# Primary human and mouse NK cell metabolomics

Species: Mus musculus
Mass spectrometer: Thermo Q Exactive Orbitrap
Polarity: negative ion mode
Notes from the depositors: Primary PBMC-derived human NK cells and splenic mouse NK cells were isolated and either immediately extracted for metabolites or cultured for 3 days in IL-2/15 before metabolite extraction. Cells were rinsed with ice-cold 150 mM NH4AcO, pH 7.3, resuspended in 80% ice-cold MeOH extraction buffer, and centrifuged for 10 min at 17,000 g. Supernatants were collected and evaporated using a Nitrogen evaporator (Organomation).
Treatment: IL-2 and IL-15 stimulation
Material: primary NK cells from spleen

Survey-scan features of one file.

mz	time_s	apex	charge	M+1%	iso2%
255.197	894	8.4e3	-	-	-
492.871	894	8.0e3	-	-	-
154.050	894	5.6e3	-	-	-
684.048	897	1.6e4	-	-	-
98.978	897	1.5e4	-	-	-
91.077	897	1.2e4	-	-	-
715.047	897	1.0e4	-	-	-
116.042	897	7.5e3	-	-	-
236.105	897	7.0e3	-	-	-
309.998	897	6.6e3	-	-	-
421.169	897	5.1e3	-	-	-
184.968	899	3.3e4	-	-	-
146.987	899	9.4e3	-	-	-
257.240	899	9.1e3	-	-	-
210.913	899	8.9e3	-	-	-
170.118	899	7.5e3	-	-	-
92.042	899	6.6e3	-	-	-
513.024	902	9.8e3	-	-	-
378.045	902	9.1e3	-	-	-
206.976	902	5.8e3	-	-	-
406.902	904	3.0e4	-	-	-
328.925	904	2.5e4	-	-	-
100.003	904	1.2e4	-	-	-
305.160	904	1.1e4	-	-	-
237.950	904	7.7e3	-	-	-
123.946	904	7.6e3	-	-	-
210.113	904	7.5e3	-	-	-
134.960	906	3.0e4	-	-	-
103.003	906	1.2e4	-	-	-
74.024	906	1.1e4	-	-	-
104.042	906	9.7e3	-	-	-
247.082	906	7.2e3	-	-	-
343.176	906	5.4e3	-	-	-
613.535	909	3.1e4	-	-	-
293.161	909	1.3e4	-	-	-
653.550	909	1.2e4	-	-	-
123.988	909	1.0e4	-	-	-
143.001	909	1.0e4	-	-	-
305.124	909	9.6e3	-	-	-
156.939	909	7.0e3	-	-	-
143.034	911	3.2e4	-	-	-
357.192	911	1.1e4	-	-	-
122.997	911	9.0e3	-	-	-
203.056	911	8.2e3	-	-	-
225.076	913	1.0e4	-	-	-
168.058	913	9.4e3	-	-	-
605.526	913	8.7e3	-	-	-
318.164	913	8.7e3	-	-	-
301.129	913	8.2e3	-	-	-
207.051	913	8.2e3	-	-	-
255.087	913	8.1e3	-	-	-
191.092	916	9.6e3	-	-	-
391.197	916	8.1e3	-	-	-
312.172	916	7.3e3	-	-	-
239.092	916	7.0e3	-	-	-
255.160	916	5.9e3	-	-	-
407.902	918	1.0e4	-	-	-
434.999	918	6.9e3	-	-	-
182.948	921	9.6e3	-	-	-
299.113	921	8.7e3	-	-	-
246.981	921	8.5e3	-	-	-
225.004	921	6.7e3	-	-	-
303.181	921	6.1e3	-	-	-
556.996	923	1.1e4	-	-	-
287.150	923	1.0e4	-	-	-
259.082	923	9.2e3	-	-	-
198.077	923	5.6e3	-	-	-
90.027	926	1.5e4	-	-	-
290.894	926	5.8e3	-	-	-
265.093	926	5.5e3	-	-	-
99.009	928	3.1e4	-	-	-
513.024	928	1.2e4	-	-	-
405.213	928	9.4e3	-	-	-
185.111	928	8.3e3	-	-	-
133.013	928	7.4e3	-	-	-
114.935	928	7.2e3	-	-	-
262.904	928	6.8e3	-	-	-
715.051	931	1.4e4	-	-	-
490.874	931	1.2e4	-	-	-
319.140	931	8.8e3	-	-	-
136.990	931	8.5e3	-	-	-
389.181	931	7.1e3	-	-	-
378.045	933	1.3e4	-	-	-
297.243	933	8.3e3	-	-	-
141.923	933	7.1e3	-	-	-
255.074	933	6.4e3	-	-	-
99.002	935	2.8e4	-	-	-
128.071	935	1.2e4	-	-	-
167.053	935	1.1e4	-	-	-
160.076	935	9.7e3	-	-	-
244.119	935	9.4e3	-	-	-
114.055	935	9.1e3	-	-	-
122.988	935	8.1e3	-	-	-
227.019	935	7.5e3	-	-	-
255.197	935	7.2e3	-	-	-
294.904	935	6.7e3	-	-	-
208.097	938	1.0e4	-	-	-
100.039	938	9.3e3	-	-	-
220.146	938	8.5e3	-	-	-
382.206	938	8.3e3	-	-	-
269.139	938	7.4e3	-	-	-
144.074	938	6.0e3	-	-	-
186.077	940	9.4e3	-	-	-
242.103	940	8.9e3	-	-	-
331.140	940	8.1e3	-	-	-
644.537	943	1.3e4	-	-	-
142.929	943	7.5e3	-	-	-
100.003	945	1.5e4	-	-	-
184.097	945	1.0e4	-	-	-
331.000	945	9.3e3	-	-	-
168.066	945	8.0e3	-	-	-
116.042	945	7.3e3	-	-	-
87.019	945	6.9e3	-	-	-
101.087	945	6.7e3	-	-	-
287.187	948	1.3e4	-	-	-
149.023	948	9.9e3	-	-	-
313.165	948	9.6e3	-	-	-
312.172	948	9.5e3	-	-	-
163.039	948	7.8e3	-	-	-
225.076	948	7.5e3	-	-	-
169.123	948	5.7e3	-	-	-
203.056	950	7.6e3	-	-	-
318.164	950	7.6e3	-	-	-
145.122	950	7.4e3	-	-	-
316.045	950	6.3e3	-	-	-
189.957	950	6.2e3	-	-	-
93.000	952	8.9e3	-	-	-
99.018	952	7.7e3	-	-	-
172.061	955	1.2e4	-	-	-
229.071	955	9.5e3	-	-	-
314.886	955	9.4e3	-	-	-
111.044	955	9.0e3	-	-	-
303.145	955	8.3e3	-	-	-
394.019	955	7.9e3	-	-	-
241.181	955	7.7e3	-	-	-
251.165	955	5.8e3	-	-	-
180.957	957	1.9e4	-	-	-
183.032	957	1.7e4	-	-	-
88.003	957	1.3e4	-	-	-
332.896	957	9.4e3	-	-	-
75.993	957	9.1e3	-	-	-
182.979	957	7.2e3	-	-	-
431.228	957	5.5e3	-	-	-
225.113	960	1.4e4	-	-	-
170.118	960	9.6e3	-	-	-
490.874	960	8.7e3	-	-	-
262.904	960	8.6e3	-	-	-
184.984	960	8.0e3	-	-	-
72.969	960	7.7e3	-	-	-
287.114	960	7.3e3	-	-	-
543.523	962	1.1e4	-	-	-
244.127	962	7.0e3	-	-	-
95.005	962	6.8e3	-	-	-
220.887	965	1.3e4	-	-	-
193.071	965	6.4e3	-	-	-
574.023	967	3.6e4	-	-	-
99.009	967	2.8e4	-	-	-
283.155	967	8.6e3	-	-	-
287.150	967	7.8e3	-	-	-
94.983	970	1.6e4	-	-	-
220.147	970	1.0e4	-	-	-
103.003	970	9.4e3	-	-	-
254.919	972	1.2e4	-	-	-
373.187	972	8.4e3	-	-	-
210.113	972	7.8e3	-	-	-
246.930	975	1.7e4	-	-	-
312.011	975	1.1e4	-	-	-
140.965	979	3.0e4	-	-	-
146.053	979	9.8e3	-	-	-
281.151	979	7.3e3	-	-	-
283.119	979	6.3e3	-	-	-
334.922	981	2.8e4	-	-	-
146.979	981	2.7e4	-	-	-
378.886	981	2.4e4	-	-	-
100.989	981	1.6e4	-	-	-
268.976	981	1.4e4	-	-	-
146.965	981	1.3e4	-	-	-
261.000	981	1.2e4	-	-	-
247.965	981	1.1e4	-	-	-
122.025	981	7.7e3	-	-	-
312.914	983	2.8e4	-	-	-
294.063	983	2.5e4	-	-	-
206.046	983	2.4e4	-	-	-
418.904	983	1.8e4	-	-	-
156.942	983	1.6e4	-	-	-
182.897	983	1.4e4	-	-	-
612.796	983	1.0e4	-	-	-
312.993	983	9.3e3	-	-	-
149.023	983	8.2e3	-	-	-
628.769	983	6.6e3	-	-	-
145.978	986	4.0e4	-	-	-
481.021	986	2.3e4	-	-	-
94.976	986	1.5e4	-	-	-
144.968	986	1.2e4	-	-	-
544.023	986	1.1e4	-	-	-
285.171	986	1.1e4	-	-	-
101.012	986	1.1e4	-	-	-
257.239	986	9.9e3	-	-	-
167.960	986	9.1e3	-	-	-
167.023	986	7.1e3	-	-	-
